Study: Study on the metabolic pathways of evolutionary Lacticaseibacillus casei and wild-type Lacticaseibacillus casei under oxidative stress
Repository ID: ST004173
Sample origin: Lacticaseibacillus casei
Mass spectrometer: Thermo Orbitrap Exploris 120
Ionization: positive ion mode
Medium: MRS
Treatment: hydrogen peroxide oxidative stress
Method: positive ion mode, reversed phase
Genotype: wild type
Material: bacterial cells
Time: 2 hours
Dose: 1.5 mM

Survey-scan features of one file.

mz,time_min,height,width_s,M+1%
399.3991,7.14,2.4e6,12,36
82.0600,7.14,2.2e6,3,-
721.5096,7.14,3.7e6,3,27
536.1655,7.14,3.0e6,17,-
584.4157,7.15,7.8e6,3,36
874.6461,7.15,1.1e7,4,48
589.3711,7.15,9.7e6,3,38
540.3895,7.15,8.3e6,4,35
879.6018,7.15,7.3e6,5,61
706.4962,7.15,3.0e6,20,46
496.3634,7.16,7.2e6,4,30
457.2926,7.16,7.9e6,4,29
677.4832,7.16,2.9e6,3,46
722.5443,7.16,2.5e6,2,38
87.0553,7.17,3.4e6,76,-
452.3372,7.18,3.5e6,4,33
124.0869,7.19,9.0e6,96,-
247.1665,7.19,3.7e6,86,-
764.5223,7.19,2.0e6,16,-
633.4555,7.19,2.4e6,3,28
830.6202,7.20,1.2e7,4,44
835.5757,7.20,8.4e6,4,63
73.7174,7.20,2.2e6,31,-
763.5184,7.21,4.1e6,17,-
611.4128,7.21,1.2e7,3,38
606.4573,7.21,1.1e7,3,37
589.4286,7.21,1.9e6,3,-
929.5803,7.21,1.9e6,7,55
74.0965,7.22,6.5e6,22,-
726.4627,7.22,3.1e6,16,-
837.5798,7.22,2.1e6,5,26
841.5280,7.22,2.5e6,6,50
75.6092,7.22,1.9e6,32,-
567.3868,7.23,9.6e6,3,33
562.4312,7.23,6.9e6,3,36
885.5534,7.23,2.3e6,7,-
217.1045,7.23,2.4e6,22,-
523.3607,7.24,7.4e6,3,33
518.4052,7.24,3.6e6,3,34
112.5199,7.24,2.0e6,3,-
797.5014,7.24,2.2e6,6,52
479.3345,7.25,6.0e6,4,29
474.3792,7.25,2.8e6,3,33
435.3082,7.25,3.3e6,4,27
786.5950,7.26,1.0e7,5,49
224.1280,7.26,7.0e6,11,-
791.5495,7.26,5.7e6,5,72
628.4418,7.26,1.9e6,3,36
633.3969,7.26,1.9e6,3,37
358.2591,7.26,2.7e6,5,26
317.2327,7.27,3.8e6,5,17
335.2433,7.27,2.1e6,5,-
589.3710,7.28,2.9e6,3,-
112.5198,7.28,2.8e6,2,-
545.3450,7.28,4.9e6,3,34
584.4157,7.28,2.6e6,3,38
748.5234,7.28,2.4e6,5,-
753.4755,7.28,1.8e6,5,50
540.3896,7.29,2.6e6,4,34
501.3188,7.29,4.8e6,3,32
457.2927,7.29,2.6e6,3,34
496.3635,7.29,2.4e6,4,37
641.4350,7.29,1.9e6,4,53
643.9124,7.30,1.9e6,4,31
100.5099,7.30,4.8e6,2,-
747.5236,7.31,3.3e6,4,-
742.5686,7.31,5.1e6,5,43
621.8991,7.31,2.4e6,3,62
619.4218,7.32,2.6e6,3,66
852.0432,7.32,2.0e6,5,87
597.4090,7.32,2.0e6,4,-
223.9883,7.33,7.7e6,7,-
89.0083,7.33,4.4e6,3,-
421.7301,7.33,3.7e6,4,-
357.7338,7.33,4.7e6,3,-
338.2170,7.34,2.8e6,3,43
345.7337,7.34,2.1e6,3,53
599.8861,7.34,2.0e6,3,65
286.9062,7.34,6.2e6,6,21
402.2151,7.34,3.5e6,4,28
422.2314,7.34,2.9e6,3,60
325.9373,7.34,2.4e6,6,-
243.8842,7.34,2.1e6,6,-
827.5527,7.34,1.9e6,4,36
401.2168,7.35,7.5e6,4,55
358.2352,7.35,1.9e6,4,-
442.2432,7.35,1.9e6,4,-
94.0450,7.35,1.3e7,3,-
73.5318,7.35,8.3e6,2,-
337.2205,7.35,7.2e6,4,47
113.5183,7.35,5.2e6,4,-
358.7429,7.35,2.8e6,4,70
338.2293,7.35,2.8e6,4,55
285.9103,7.35,2.6e6,6,-
95.0438,7.35,2.0e6,3,-
132.0351,7.35,1.0e7,4,-
122.5470,7.35,8.9e6,1,-
112.5171,7.35,5.1e6,3,-
332.9162,7.35,4.0e6,3,-
92.0049,7.35,3.8e6,4,-
82.5371,7.35,3.5e6,3,-
140.9957,7.36,1.3e7,3,5
185.9833,7.36,1.2e7,3,-
100.0111,7.36,9.5e6,3,-
226.0120,7.36,9.3e6,4,8
188.9785,7.36,8.6e6,3,-
92.0063,7.36,5.6e6,4,-
100.0138,7.36,4.2e6,4,-
78.9989,7.36,3.9e6,3,-
133.0331,7.36,3.8e6,3,-
70.9913,7.36,3.8e6,4,-
93.5032,7.36,3.8e6,4,-
334.9114,7.36,3.5e6,3,-
208.0150,7.36,3.4e6,3,-
143.9808,7.36,2.8e6,4,-
455.2590,7.36,2.8e6,4,-
211.0104,7.36,2.8e6,4,-
157.9885,7.36,2.8e6,3,-
144.9568,7.36,2.7e6,3,-
115.9641,7.36,2.6e6,4,-
291.8895,7.36,2.5e6,3,-
140.9617,7.36,2.5e6,3,-
82.0191,7.36,2.3e6,3,-
132.0321,7.36,2.3e6,3,-
161.9695,7.36,2.1e6,3,-
98.9613,7.36,2.0e6,3,-
101.0117,7.36,2.0e6,3,-
120.0255,7.36,1.9e6,4,-
74.5306,7.36,1.9e6,3,-
143.9589,7.36,1.3e7,4,4
184.0015,7.36,3.9e6,4,-
101.5087,7.36,3.8e6,3,-
119.5279,7.36,2.9e6,3,-
181.0144,7.36,2.5e6,3,-
293.8848,7.36,2.0e6,3,-
156.9906,7.37,9.8e6,4,5
70.0126,7.37,4.3e6,4,-
104.0302,7.37,4.3e6,1,-
328.2340,7.37,3.6e6,3,47
123.0487,7.37,2.3e6,3,-
190.9782,7.37,2.2e6,4,-
181.9882,7.37,4.9e6,3,-
98.0135,7.37,3.8e6,4,-
448.2514,7.37,2.5e6,3,48
102.5324,7.37,2.3e6,3,-
329.2416,7.37,1.9e6,3,-
456.2577,7.37,1.9e6,3,-
130.5215,7.38,5.2e6,2,-
82.0222,7.38,1.2e7,3,-
110.0083,7.38,3.0e6,4,-
119.0137,7.38,2.8e6,4,-
176.9527,7.38,2.5e6,6,-
110.0200,7.39,5.6e6,2,-
195.9934,7.39,5.2e6,5,-
174.9567,7.39,4.2e6,6,-
91.0275,7.39,2.3e6,4,-
130.5216,7.39,6.7e6,3,-
266.9379,7.39,4.0e6,6,17
110.5415,7.39,2.1e6,4,-
201.9757,7.40,4.3e6,4,-
203.9711,7.40,1.9e6,5,-
100.5100,7.40,1.1e7,2,-
225.9114,7.40,1.9e6,5,-
89.0083,7.41,7.7e6,3,-
149.9880,7.41,2.3e6,5,-
98.5120,7.42,1.9e6,2,-
101.0709,7.42,3.2e6,8,-
116.5242,7.42,2.5e6,3,-
89.5067,7.42,9.8e6,6,-
83.0604,7.42,2.0e6,1,-
83.0604,7.45,2.4e6,1,-
282.9100,7.46,2.2e6,7,-
89.0084,7.47,2.9e6,3,-
100.5099,7.48,1.8e6,2,-
89.5068,7.49,9.2e6,1,-
83.0604,7.51,2.3e6,5,-
89.5067,7.51,1.1e7,2,-
90.5258,7.51,4.3e6,3,-
83.0605,7.55,2.1e6,1,-
98.5120,7.56,2.8e6,8,-
90.5258,7.57,3.7e6,4,-
89.0083,7.57,2.3e6,3,-
83.0604,7.57,2.2e6,2,-
89.5068,7.59,1.2e7,9,-
90.5069,7.60,7.7e6,12,-
83.0604,7.62,2.4e6,2,-
91.5046,7.62,3.0e6,4,-
83.0604,7.64,2.4e6,2,-
89.5069,7.66,1.0e7,1,-
83.0604,7.67,2.4e6,3,-
91.5046,7.67,2.3e6,6,-
98.5120,7.68,3.1e6,10,-
83.0604,7.70,2.4e6,3,-
89.5067,7.76,1.2e7,3,-
98.5120,7.78,3.7e6,3,-
110.0201,7.79,9.3e6,2,-
102.0338,7.82,2.0e6,3,-
83.0605,7.82,1.9e6,3,-
83.0604,7.84,2.3e6,2,-
102.0338,7.88,1.8e6,6,-
83.0604,7.89,1.8e6,5,-
130.9664,7.96,2.4e6,18,-
